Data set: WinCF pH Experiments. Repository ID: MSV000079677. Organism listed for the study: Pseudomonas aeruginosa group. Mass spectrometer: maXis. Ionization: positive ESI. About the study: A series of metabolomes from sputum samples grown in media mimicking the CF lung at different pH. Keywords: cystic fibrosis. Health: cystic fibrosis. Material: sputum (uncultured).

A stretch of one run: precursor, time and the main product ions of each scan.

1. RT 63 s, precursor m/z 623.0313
```text
623.0336 / 999
618.1420 / 261
584.9734 / 248
558.0105 / 215
544.2839 / 257
540.9963 / 220
540.0104 / 481
500.2168 / 225
496.0067 / 238
492.6611 / 266
487.0693 / 284
477.9843 / 284
475.9933 / 284
460.1989 / 202
426.4300 / 238
424.0935 / 261
422.9358 / 229
405.0682 / 188
395.9585 / 403
385.1832 / 220
372.2288 / 193
353.2370 / 206
352.9308 / 252
351.9978 / 266
331.9553 / 220
309.9474 / 215
309.1535 / 289
287.9516 / 252
268.0721 / 248
263.1480 / 197
250.9368 / 206
243.8740 / 280
219.1340 / 202
179.0761 / 289
158.0908 / 211
155.0787 / 215
```

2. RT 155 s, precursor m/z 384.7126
```text
380.9231 / 203
371.2242 / 342
369.6828 / 209
358.2069 / 356
351.2299 / 290
342.6624 / 246
333.1949 / 203
326.1851 / 200
325.2258 / 307
325.1877 / 298
282.0923 / 200
280.1678 / 214
259.1295 / 197
249.0844 / 203
245.1695 / 275
244.1625 / 625
240.1342 / 258
239.1600 / 223
231.1315 / 200
229.1478 / 339
226.1503 / 345
211.1457 / 519
203.0652 / 999
200.1361 / 203
185.0574 / 240
183.0762 / 304
176.1145 / 223
173.0938 / 313
156.0765 / 220
155.0808 / 573
153.0678 / 220
147.1137 / 255
136.0753 / 463
130.0836 / 359
129.1021 / 767
101.1083 / 223
```

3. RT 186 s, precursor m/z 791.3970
```text
766.1168 / 68
647.5928 / 56
624.3462 / 56
619.3043 / 75
615.3719 / 53
611.7776 / 76
606.3226 / 68
564.6194 / 56
538.2160 / 59
529.2611 / 68
506.2259 / 187
489.2164 / 71
454.2601 / 59
437.1946 / 86
436.1969 / 241
435.1907 / 999
417.1730 / 72
400.1778 / 77
391.2455 / 62
387.1867 / 57
385.6979 / 56
372.1691 / 70
358.2104 / 56
357.2099 / 205
339.2011 / 53
321.1754 / 59
305.1469 / 54
286.2068 / 76
286.1730 / 138
286.1348 / 68
251.1054 / 80
186.0804 / 68
185.0900 / 55
174.0812 / 57
166.0767 / 86
132.1091 / 55
```

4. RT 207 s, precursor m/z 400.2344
```text
370.2521 / 261
333.1807 / 201
324.6661 / 190
316.1103 / 210
301.1702 / 284
300.1577 / 606
288.1497 / 190
282.1655 / 217
278.1762 / 273
272.1663 / 266
253.8765 / 197
231.1664 / 190
229.1516 / 247
215.1356 / 250
214.1164 / 190
209.1024 / 187
201.1218 / 204
189.0737 / 243
188.0716 / 449
187.1063 / 999
185.1636 / 409
173.1261 / 527
171.1110 / 231
166.0913 / 210
159.0762 / 564
157.0995 / 236
155.0834 / 472
143.1168 / 365
136.0716 / 351
132.0992 / 321
130.1073 / 224
130.0596 / 220
129.1006 / 631
122.0248 / 243
120.0794 / 562
115.0835 / 187
```

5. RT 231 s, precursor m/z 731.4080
```text
731.4021 / 191
616.3441 / 117
518.2814 / 178
517.2738 / 999
500.2508 / 119
495.9799 / 126
490.2859 / 188
489.2793 / 387
472.2571 / 196
405.2040 / 104
389.2138 / 122
387.1632 / 342
386.1803 / 127
374.2101 / 139
371.2089 / 239
370.2607 / 125
370.2059 / 449
363.2080 / 199
362.2018 / 215
361.2225 / 130
345.1543 / 125
342.2084 / 215
341.1444 / 120
276.1293 / 120
259.1789 / 104
248.1389 / 122
242.1472 / 178
217.1352 / 113
215.1377 / 431
201.1150 / 104
199.1859 / 104
185.0915 / 102
170.0568 / 139
159.1035 / 119
126.0549 / 110
120.0818 / 151
```

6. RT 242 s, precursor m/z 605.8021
```text
545.3268 / 144
514.2504 / 155
458.2641 / 146
457.0437 / 153
451.2783 / 153
442.1810 / 193
415.7263 / 153
377.7325 / 186
376.1694 / 184
374.1654 / 142
343.2141 / 144
340.2010 / 148
328.1974 / 153
314.1487 / 177
313.1544 / 290
280.0923 / 155
245.1542 / 153
229.1567 / 202
228.1359 / 261
227.1058 / 184
218.1226 / 168
215.1347 / 186
203.0900 / 155
199.1716 / 219
187.1069 / 301
184.0737 / 140
166.0851 / 443
157.1024 / 135
157.0824 / 173
142.9415 / 162
136.0748 / 135
132.0975 / 184
129.1019 / 208
121.0834 / 171
120.0795 / 999
55.9447 / 155
```

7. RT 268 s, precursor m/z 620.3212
```text
588.3820 / 465
542.3099 / 434
541.6667 / 449
537.2899 / 457
517.9495 / 472
498.3280 / 418
458.1031 / 426
417.7843 / 434
416.2418 / 395
406.7140 / 457
402.1967 / 558
397.7284 / 496
372.7082 / 527
372.1443 / 418
369.2014 / 565
346.1817 / 465
335.2554 / 395
334.1789 / 534
308.1720 / 426
288.2012 / 410
256.1336 / 457
243.1295 / 410
237.1242 / 441
227.1717 / 488
216.1459 / 387
215.1708 / 449
209.1027 / 426
201.1203 / 635
198.1297 / 457
189.1189 / 418
187.1504 / 488
185.1638 / 465
156.0753 / 457
153.0997 / 395
131.0717 / 395
120.0643 / 999
```

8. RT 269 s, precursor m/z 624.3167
```text
622.1526 / 44
622.0298 / 999
616.3837 / 45
540.0043 / 47
522.9332 / 46
472.0605 / 42
441.4646 / 53
440.2458 / 50
433.0931 / 50
401.8858 / 49
392.9541 / 45
381.6800 / 43
337.6947 / 45
309.9473 / 53
300.1778 / 49
296.2235 / 44
287.1695 / 50
265.1574 / 62
247.1123 / 134
215.1367 / 69
213.1868 / 44
187.1458 / 59
185.1647 / 58
182.0730 / 58
175.0636 / 46
166.0897 / 56
162.9968 / 49
159.0921 / 58
147.1236 / 42
136.0762 / 51
133.0613 / 51
129.1016 / 51
125.0127 / 42
120.0758 / 43
118.0819 / 44
104.0575 / 42
```

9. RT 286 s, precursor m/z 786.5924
```text
783.4398 / 81
730.0248 / 72
670.9984 / 69
605.5512 / 168
601.5742 / 79
590.9492 / 69
579.3133 / 65
559.8165 / 72
430.1400 / 67
408.1339 / 89
381.1904 / 66
346.2036 / 65
339.3804 / 100
328.2639 / 64
310.7488 / 87
306.1616 / 77
276.1154 / 71
265.1798 / 86
262.1201 / 81
259.9875 / 71
245.1263 / 87
242.1415 / 70
228.1402 / 71
221.2220 / 65
218.1021 / 99
216.0900 / 71
215.1385 / 71
187.0958 / 79
185.0749 / 118
184.0729 / 999
169.1286 / 71
159.1145 / 61
145.0525 / 66
137.0784 / 71
136.0748 / 69
116.0687 / 71
```

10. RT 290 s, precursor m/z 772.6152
```text
770.6473 / 104
675.3619 / 92
630.5716 / 89
627.8510 / 79
607.9978 / 95
584.0214 / 77
581.2960 / 82
504.8506 / 86
477.2787 / 79
438.2335 / 93
437.2271 / 83
437.1813 / 87
411.3047 / 89
399.2043 / 111
395.7288 / 136
363.8165 / 106
342.2033 / 95
298.1766 / 79
287.1290 / 74
285.2022 / 74
234.1024 / 89
227.0937 / 93
218.1110 / 79
211.1628 / 93
187.1106 / 98
184.0733 / 999
173.1279 / 80
159.1246 / 96
159.0694 / 77
144.1228 / 83
141.0728 / 82
127.0567 / 96
125.1082 / 95
125.0035 / 82
121.0835 / 96
120.0785 / 86
```

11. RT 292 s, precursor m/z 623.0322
```text
623.0350 / 999
614.2482 / 221
596.3738 / 199
558.0072 / 250
540.0071 / 355
515.2564 / 195
496.8919 / 206
485.1711 / 214
483.4213 / 228
471.1795 / 225
452.2589 / 228
441.1343 / 225
437.1729 / 203
407.1989 / 206
405.7882 / 235
403.2734 / 210
401.1367 / 225
375.1603 / 195
354.2723 / 199
306.1860 / 253
305.1782 / 225
291.1952 / 195
233.1332 / 225
232.1085 / 261
230.0990 / 290
222.0950 / 225
220.9176 / 221
217.0655 / 221
196.1146 / 239
187.1339 / 195
187.1149 / 272
173.0181 / 214
160.1039 / 232
141.0656 / 221
117.0881 / 268
106.0520 / 203
```

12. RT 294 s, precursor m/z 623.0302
```text
623.0366 / 999
620.0650 / 221
581.1806 / 213
563.2502 / 217
540.9977 / 268
540.0031 / 425
478.2343 / 213
453.1426 / 281
421.1914 / 234
416.1684 / 217
413.9936 / 302
373.1877 / 242
372.9765 / 221
347.9885 / 230
344.1539 / 225
337.2123 / 251
332.1142 / 247
318.1827 / 268
281.1180 / 221
263.9253 / 255
259.1197 / 238
257.1205 / 213
233.1877 / 213
226.1749 / 298
197.1346 / 293
187.1474 / 225
177.0864 / 336
175.0923 / 340
173.1280 / 221
170.0502 / 213
159.0944 / 289
129.1014 / 285
126.8595 / 255
120.0838 / 221
105.0554 / 225
86.8736 / 221
```
